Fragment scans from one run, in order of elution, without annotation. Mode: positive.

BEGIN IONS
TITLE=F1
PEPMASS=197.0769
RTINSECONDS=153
81.021 7
81.067 7
87.000 6
90.945 5
97.024 5
99.067 9
107.080 7
123.046 12
126.971 8
129.988 9
131.971 5
140.047 19
151.106 7
154.136 8
155.067 9
160.047 8
164.073 5
168.068 11
171.093 10
178.091 8
178.135 8
179.105 6
183.031 6
190.941 6
190.985 6
194.084 10
195.096 8
197.075 100
END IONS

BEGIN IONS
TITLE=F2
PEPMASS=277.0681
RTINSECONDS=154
81.068 6
89.055 11
99.036 7
111.077 12
121.097 9
129.050 12
143.012 7
147.037 8
147.082 6
151.034 9
151.108 6
159.116 11
165.087 6
167.104 15
169.096 9
173.120 6
178.131 7
182.062 9
184.126 6
186.090 7
191.076 6
195.910 8
202.047 9
203.071 7
204.056 9
205.035 8
224.134 8
225.084 11
238.114 9
239.147 9
240.076 6
244.107 9
256.111 9
260.114 7
266.086 8
277.068 100
END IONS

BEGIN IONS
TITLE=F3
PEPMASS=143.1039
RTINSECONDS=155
81.065 11
83.080 34
84.085 4
85.060 8
97.097 73
107.083 8
125.093 100
143.105 60
END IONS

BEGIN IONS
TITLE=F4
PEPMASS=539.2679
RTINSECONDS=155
139.074 2
181.049 2
209.108 2
257.044 6
265.111 3
267.157 5
273.095 2
279.113 3
281.093 2
281.138 9
282.142 4
283.112 4
283.154 11
284.151 2
293.130 5
294.133 2
295.164 2
296.150 4
297.130 4
311.128 2
313.171 2
337.107 13
338.103 4
339.143 2
349.107 2
377.158 2
380.137 2
381.199 2
409.091 20
411.123 2
426.760 2
481.267 4
482.261 2
537.217 2
537.258 3
539.266 100
END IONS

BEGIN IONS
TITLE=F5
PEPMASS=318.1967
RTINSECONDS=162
80.047 11
89.055 100
98.969 9
109.062 9
124.079 31
133.082 68
146.093 34
149.055 37
150.059 14
155.097 23
167.069 29
167.107 9
177.109 39
178.111 10
187.111 11
189.004 11
195.096 9
199.124 9
225.075 12
231.078 16
239.135 12
240.082 71
247.136 11
252.086 19
252.196 18
261.082 16
265.144 14
267.090 19
270.206 79
271.216 10
279.088 11
283.152 9
288.093 47
297.101 97
299.157 15
316.214 18
END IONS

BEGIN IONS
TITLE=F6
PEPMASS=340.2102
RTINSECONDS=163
80.051 21
81.061 5
87.041 5
89.056 67
102.064 28
105.030 11
124.077 25
133.083 100
134.084 9
141.054 6
142.090 8
146.093 14
155.097 33
163.074 16
165.086 6
167.096 5
168.036 5
168.117 5
169.085 6
177.109 32
178.111 9
181.048 11
186.118 7
187.068 5
201.027 7
221.129 9
234.987 7
247.075 7
265.144 7
267.173 5
320.183 8
321.168 7
323.185 8
328.098 6
338.110 36
338.191 9
END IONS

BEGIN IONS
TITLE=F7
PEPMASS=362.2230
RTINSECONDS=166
80.048 23
89.055 100
102.064 42
109.051 6
124.078 26
128.077 6
133.082 83
146.093 10
153.077 6
155.095 30
163.072 24
164.103 6
168.104 10
173.131 10
177.110 51
179.110 6
187.039 6
189.114 6
221.136 9
249.106 6
255.117 6
267.046 6
281.156 10
291.176 7
307.152 8
307.191 8
309.198 10
315.122 6
321.131 6
338.169 6
343.147 7
347.311 6
360.141 8
360.176 11
360.205 9
362.225 8
END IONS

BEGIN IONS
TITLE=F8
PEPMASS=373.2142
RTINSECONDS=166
109.097 10
119.081 7
133.084 4
133.096 4
135.114 26
137.093 6
151.147 5
175.147 14
193.157 34
211.168 100
212.171 12
END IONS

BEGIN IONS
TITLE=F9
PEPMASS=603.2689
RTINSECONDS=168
227.058 5
245.069 15
263.079 11
415.165 100
416.168 18
433.172 5
END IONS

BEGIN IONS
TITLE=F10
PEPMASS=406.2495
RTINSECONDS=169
80.049 19
87.037 8
89.055 74
102.063 28
111.078 4
124.077 34
133.083 100
146.091 28
155.096 34
164.105 7
177.111 51
195.121 5
199.124 16
200.089 6
211.094 4
221.113 4
221.139 8
333.209 4
391.208 5
END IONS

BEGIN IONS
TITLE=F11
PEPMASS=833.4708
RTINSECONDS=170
81.029 11
123.076 5
149.093 8
161.094 5
169.087 4
195.099 4
221.112 10
229.129 4
279.166 4
295.169 5
307.180 6
377.210 4
387.223 4
401.233 4
404.248 4
431.269 5
434.258 5
447.261 4
469.278 5
496.300 5
508.301 4
521.332 4
526.994 5
567.333 4
577.341 4
587.008 4
604.306 5
628.579 4
653.052 4
719.403 5
751.442 4
754.949 4
792.060 4
808.461 4
831.232 4
833.473 100
END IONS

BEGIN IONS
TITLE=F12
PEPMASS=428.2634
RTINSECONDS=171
80.050 8
89.054 61
91.060 4
102.062 14
111.068 7
124.074 5
131.066 6
133.083 100
134.088 5
135.092 5
143.079 4
146.092 15
155.097 24
156.101 5
159.102 5
164.103 13
168.108 7
177.111 44
199.127 14
221.138 19
233.075 5
283.175 5
426.232 9
END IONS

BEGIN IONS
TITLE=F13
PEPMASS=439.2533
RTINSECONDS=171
89.054 77
99.044 8
102.065 12
133.082 65
144.075 68
151.070 10
155.099 10
156.072 7
166.089 56
173.062 8
177.111 28
188.102 48
191.105 11
211.070 11
211.097 7
219.131 10
221.136 35
225.106 8
232.131 14
243.146 7
247.003 7
249.146 7
254.138 9
324.116 13
324.151 18
331.166 10
396.236 8
424.234 8
427.668 7
430.158 7
437.236 100
END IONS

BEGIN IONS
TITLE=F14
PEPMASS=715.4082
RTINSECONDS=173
81.029 2
117.078 2
131.084 2
135.073 1
140.042 2
157.064 1
181.048 2
195.092 2
242.155 1
267.155 2
315.866 2
337.151 1
365.189 2
367.211 3
369.148 1
369.181 1
369.225 2
371.122 1
372.182 2
374.208 1
381.230 1
383.906 2
391.175 2
397.186 1
401.129 1
419.171 1
421.218 2
429.166 2
435.229 2
473.292 1
561.998 1
588.301 1
614.358 1
683.233 1
712.397 2
715.406 100
END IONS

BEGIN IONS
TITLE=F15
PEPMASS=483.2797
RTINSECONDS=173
87.038 4
89.055 56
133.083 100
134.087 8
144.075 56
155.099 8
166.090 58
175.093 9
177.110 43
188.102 46
199.124 6
210.116 19
221.138 16
225.146 4
232.129 18
254.141 20
265.167 5
276.153 7
283.150 8
283.174 8
309.187 4
347.167 4
480.248 9
481.205 12
481.243 27
END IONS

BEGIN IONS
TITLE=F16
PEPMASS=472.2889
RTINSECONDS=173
80.051 12
87.040 12
89.055 68
102.063 20
117.086 5
124.078 20
131.066 7
133.083 100
134.088 9
144.075 4
146.091 16
155.095 31
166.088 7
168.105 4
177.109 57
199.125 22
221.140 20
234.145 4
243.150 7
263.123 5
265.167 9
312.151 4
329.110 5
469.252 10
469.762 6
470.297 4
END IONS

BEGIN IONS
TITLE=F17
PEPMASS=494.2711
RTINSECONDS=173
89.055 2
131.067 1
133.084 3
144.072 3
151.036 11
152.039 2
166.088 5
169.051 2
177.106 2
184.073 1
185.080 2
188.101 2
199.122 1
221.137 1
225.145 1
240.117 1
249.109 1
254.145 1
265.135 1
267.158 1
281.135 1
283.150 5
291.119 1
293.092 1
295.080 2
313.091 4
383.191 1
483.282 3
483.776 1
484.275 1
491.263 10
491.765 5
492.224 1
492.270 3
494.270 100
END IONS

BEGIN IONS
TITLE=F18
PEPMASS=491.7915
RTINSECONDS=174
89.056 100
127.074 22
133.080 67
144.075 61
149.059 36
163.109 19
166.089 64
167.089 21
177.110 35
188.104 30
193.079 23
210.114 39
221.141 19
225.144 22
232.124 22
233.068 21
235.080 20
243.093 20
243.149 28
248.128 19
251.127 19
262.118 21
265.140 45
276.157 36
279.150 20
281.135 45
283.151 40
291.112 19
335.142 20
419.232 19
483.277 53
483.782 33
484.276 32
489.207 20
489.235 25
490.228 22
END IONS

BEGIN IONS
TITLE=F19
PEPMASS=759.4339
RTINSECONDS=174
141.089 1
149.058 1
167.069 4
177.090 2
189.089 1
195.102 1
229.153 2
236.132 1
316.119 1
324.188 1
337.109 2
351.220 1
353.198 2
385.198 2
403.234 2
417.154 5
418.158 2
419.206 2
429.253 2
433.221 2
435.240 2
439.262 2
459.342 1
466.085 1
507.310 2
542.358 2
544.193 2
660.730 1
675.181 2
695.619 1
700.629 1
733.732 1
756.358 2
756.412 2
756.477 2
759.434 100
END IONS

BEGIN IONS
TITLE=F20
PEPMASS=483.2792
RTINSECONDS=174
87.041 16
89.055 94
124.076 10
133.084 57
144.075 34
159.099 11
166.088 62
177.109 39
179.109 14
183.104 11
188.098 15
199.124 14
210.116 34
221.137 18
223.065 12
223.101 11
232.130 11
241.119 10
254.145 15
265.157 10
282.141 19
283.162 10
293.146 16
355.173 10
381.173 13
397.118 11
419.235 12
463.132 10
465.252 13
466.185 10
479.243 10
480.197 13
480.252 12
480.293 14
481.193 35
481.245 100
END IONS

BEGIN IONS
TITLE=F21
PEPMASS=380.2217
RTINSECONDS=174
89.053 52
95.082 45
99.075 36
103.069 90
133.081 43
144.077 100
151.080 54
164.118 37
168.108 37
169.089 38
173.093 43
177.111 76
179.067 46
183.096 42
191.081 39
203.066 56
207.106 38
209.115 54
210.116 53
221.149 45
223.100 99
237.110 58
279.218 38
286.134 38
289.096 38
309.170 70
313.132 39
329.104 40
345.242 40
354.142 36
363.152 56
363.186 88
365.200 48
370.101 47
378.171 79
378.222 61
END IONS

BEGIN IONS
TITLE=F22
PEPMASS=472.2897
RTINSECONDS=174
89.057 27
102.063 11
111.070 8
124.073 18
133.083 100
134.085 11
143.105 12
146.089 15
155.096 24
161.086 8
177.111 49
183.099 7
196.071 8
199.131 10
199.154 8
203.062 8
205.122 8
213.124 8
219.118 8
221.141 17
233.077 13
243.109 8
261.105 15
263.128 13
265.136 8
266.141 11
266.172 9
279.139 9
293.146 9
295.191 9
384.886 7
433.256 8
469.244 42
469.271 41
470.197 8
470.291 28
END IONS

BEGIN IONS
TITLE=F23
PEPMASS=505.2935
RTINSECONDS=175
87.039 9
89.054 88
124.074 6
133.083 100
134.084 8
144.074 55
155.096 6
166.088 61
175.096 9
177.110 47
188.101 45
199.122 6
210.115 43
221.139 39
232.130 40
233.077 24
243.140 6
254.144 27
265.164 10
283.181 7
293.132 16
295.048 11
295.117 6
295.144 10
295.173 7
313.057 8
319.097 6
383.146 6
397.147 6
502.266 13
505.293 26
END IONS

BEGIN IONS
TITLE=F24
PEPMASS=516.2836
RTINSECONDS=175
89.055 9
99.040 2
127.035 2
133.083 7
135.112 2
145.045 5
149.059 4
155.101 4
163.060 3
166.087 3
175.147 5
177.109 4
188.102 3
191.140 5
193.156 11
209.156 7
210.115 2
211.170 11
212.176 3
232.126 5
233.078 13
234.079 3
287.180 2
303.116 3
303.161 2
305.137 7
307.112 5
307.151 16
309.168 5
310.168 2
385.101 3
505.292 4
513.269 6
513.778 4
514.273 3
516.283 100
END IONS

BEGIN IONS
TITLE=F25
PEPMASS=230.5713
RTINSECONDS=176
105.029 100
106.031 9
145.014 4
149.056 34
150.062 19
160.989 15
163.026 19
179.001 21
181.037 10
197.011 43
207.054 12
215.022 31
225.063 15
END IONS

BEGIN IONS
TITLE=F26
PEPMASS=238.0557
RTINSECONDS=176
81.029 8
89.054 6
100.989 4
105.030 100
106.034 15
110.946 4
133.097 9
149.058 86
150.060 7
151.066 4
153.988 6
163.075 15
177.129 7
180.973 10
182.969 8
194.962 6
195.071 4
200.983 14
207.967 5
208.945 7
211.097 7
212.985 13
219.141 4
219.170 7
220.989 6
221.116 11
222.162 4
227.006 9
229.101 4
END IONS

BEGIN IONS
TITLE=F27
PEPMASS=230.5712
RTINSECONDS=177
105.029 100
106.032 5
145.015 6
149.057 17
150.060 15
160.988 8
163.027 13
178.999 13
181.038 7
197.009 22
207.052 12
215.020 30
225.062 9
END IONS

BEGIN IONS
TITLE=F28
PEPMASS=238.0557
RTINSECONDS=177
95.045 8
99.075 8
101.054 11
102.086 8
103.049 8
105.029 100
113.095 8
116.964 6
119.086 7
124.084 11
133.095 7
140.076 7
146.968 7
149.058 90
151.018 7
151.066 6
155.103 9
161.094 13
163.073 30
163.115 6
177.123 8
179.104 17
181.028 6
181.118 7
182.973 12
183.972 7
188.056 7
194.976 7
200.981 21
210.987 9
212.981 36
217.086 6
219.137 17
220.153 8
221.119 25
238.055 7
END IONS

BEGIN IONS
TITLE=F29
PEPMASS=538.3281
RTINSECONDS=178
87.041 15
89.055 100
102.065 41
109.057 12
124.075 11
131.065 14
133.083 91
135.096 12
137.060 13
139.038 14
143.105 10
146.091 29
155.096 30
175.095 10
177.110 86
181.040 12
199.124 34
221.138 34
230.069 19
243.152 10
275.157 11
285.188 11
309.190 11
325.129 15
325.164 15
325.210 11
327.178 17
331.147 16
337.205 10
397.213 10
477.250 16
519.258 10
535.250 17
535.283 28
536.255 11
536.320 17
END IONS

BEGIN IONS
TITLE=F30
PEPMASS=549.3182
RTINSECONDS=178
89.055 5
133.084 14
166.089 11
177.111 4
188.104 10
210.112 5
232.124 6
233.079 10
337.105 100
337.160 9
337.197 4
338.105 20
339.176 5
END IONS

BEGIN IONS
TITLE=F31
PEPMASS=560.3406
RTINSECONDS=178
80.048 9
87.041 9
89.056 61
124.080 8
131.066 18
133.082 100
134.085 13
146.093 10
151.068 5
155.097 37
168.103 4
175.093 7
177.110 92
178.110 5
199.125 33
208.132 6
221.137 42
233.082 9
243.149 19
254.147 5
265.162 13
327.203 5
335.185 5
337.106 14
347.148 5
347.188 6
349.166 13
349.200 6
351.176 29
352.195 6
386.155 5
399.194 5
549.313 6
557.297 15
558.259 5
558.334 6
END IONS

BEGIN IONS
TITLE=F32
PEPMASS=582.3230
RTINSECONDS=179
89.054 3
133.083 4
166.088 4
188.101 3
210.114 3
221.135 2
240.113 1
251.122 1
251.162 1
254.146 3
265.168 1
267.157 1
276.142 1
283.155 1
289.169 1
335.175 1
337.105 2
339.114 2
351.182 3
351.210 2
352.178 1
359.221 1
367.204 1
408.163 1
413.811 1
421.149 3
571.328 5
571.826 4
579.255 2
579.314 7
579.842 6
580.288 2
580.347 2
582.322 100
END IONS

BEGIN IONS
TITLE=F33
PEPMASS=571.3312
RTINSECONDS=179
87.038 9
89.055 89
113.057 8
125.091 10
133.083 100
144.074 42
155.099 10
163.030 8
165.090 10
166.088 54
177.109 42
181.037 8
184.071 63
188.101 25
210.117 35
221.136 25
232.131 23
249.112 9
254.141 23
265.164 9
276.161 14
319.142 8
337.109 14
365.135 52
365.192 13
474.295 11
552.345 10
568.281 13
568.328 12
568.811 8
569.226 11
569.304 39
571.333 29
END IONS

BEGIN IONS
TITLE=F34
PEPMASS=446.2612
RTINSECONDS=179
89.054 20
103.071 21
133.081 43
144.074 37
147.101 15
151.082 44
166.090 38
173.097 33
175.086 11
177.111 18
188.098 12
195.108 12
206.085 10
210.116 8
211.133 10
217.125 21
233.078 100
234.081 61
237.109 14
243.143 11
249.143 10
254.142 10
267.156 14
283.178 10
284.099 14
293.131 12
367.688 8
369.144 8
391.215 9
393.232 10
410.225 8
429.276 9
444.231 17
446.255 9
END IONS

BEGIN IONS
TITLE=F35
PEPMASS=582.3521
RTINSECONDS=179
87.039 6
89.055 56
102.065 6
117.087 4
124.077 7
133.083 100
134.088 10
146.090 6
155.097 25
161.112 5
168.108 8
177.111 90
178.104 4
199.124 34
210.118 5
221.137 50
232.133 5
243.149 22
265.162 8
267.155 7
287.178 5
309.195 4
351.175 5
397.239 6
571.335 8
571.828 4
579.309 18
579.831 9
580.345 16
580.830 4
END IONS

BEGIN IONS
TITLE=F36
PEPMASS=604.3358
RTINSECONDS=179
89.056 4
111.070 1
133.083 5
143.074 1
144.073 2
166.089 2
188.103 2
210.115 2
222.086 1
232.129 2
254.141 2
281.163 1
289.138 2
303.116 1
305.137 2
323.182 1
335.185 2
337.123 1
349.408 1
351.127 1
351.212 1
352.182 1
365.133 1
367.210 1
391.169 1
393.189 2
395.167 1
587.220 1
593.350 2
593.847 2
594.351 1
601.325 6
601.852 5
602.356 3
602.831 1
604.335 100
END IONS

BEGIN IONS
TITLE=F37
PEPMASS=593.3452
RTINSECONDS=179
87.040 11
89.055 59
133.083 100
144.076 26
166.088 48
177.112 67
181.055 11
185.077 10
188.100 42
199.128 12
210.116 36
221.137 15
232.128 33
254.142 27
265.162 12
267.153 11
277.088 11
281.171 19
298.172 19
305.132 11
305.158 10
335.182 15
337.106 18
349.164 12
351.178 21
365.138 12
381.187 10
383.210 13
590.289 13
590.345 11
591.293 15
591.324 13
591.351 12
END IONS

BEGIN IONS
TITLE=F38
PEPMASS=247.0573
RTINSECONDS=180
99.073 5
109.097 5
110.100 7
117.068 7
121.073 5
123.043 9
123.075 5
128.945 6
136.118 5
139.981 6
145.095 8
149.057 8
151.038 5
153.087 8
180.049 8
181.082 5
186.050 11
189.129 9
201.968 8
204.098 6
205.130 11
216.024 4
216.063 5
218.080 8
218.096 8
219.092 7
227.105 5
231.052 9
231.138 6
233.055 5
236.115 6
247.055 100
END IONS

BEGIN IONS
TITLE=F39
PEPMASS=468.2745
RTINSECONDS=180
89.056 88
103.071 65
125.094 13
133.083 100
144.074 37
147.099 30
151.083 33
166.088 52
173.095 64
177.112 45
183.142 11
188.101 22
195.109 52
209.080 11
210.117 17
217.126 30
221.138 41
232.130 35
233.073 15
237.143 12
239.134 21
261.108 35
265.138 17
351.178 14
449.245 12
450.251 17
451.192 13
465.176 15
465.243 81
465.754 11
466.213 25
466.252 43
END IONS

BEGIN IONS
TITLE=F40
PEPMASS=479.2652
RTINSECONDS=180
89.056 2
133.088 1
137.058 2
173.097 3
173.117 1
177.068 1
179.076 1
188.102 3
191.071 1
195.109 3
209.115 2
213.129 2
217.122 2
223.096 2
232.126 2
233.078 2
251.125 1
263.124 1
266.147 2
267.124 2
267.156 3
267.257 1
277.100 2
281.130 2
321.162 2
351.209 1
371.730 1
398.215 1
425.206 1
463.243 2
468.778 2
476.262 6
476.759 8
477.225 5
477.260 5
479.265 100
END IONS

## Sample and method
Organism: Homo sapiens
Instrument: maXis
Clinical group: healthy
Material: skin
Title: DrugMetabolism
Accession: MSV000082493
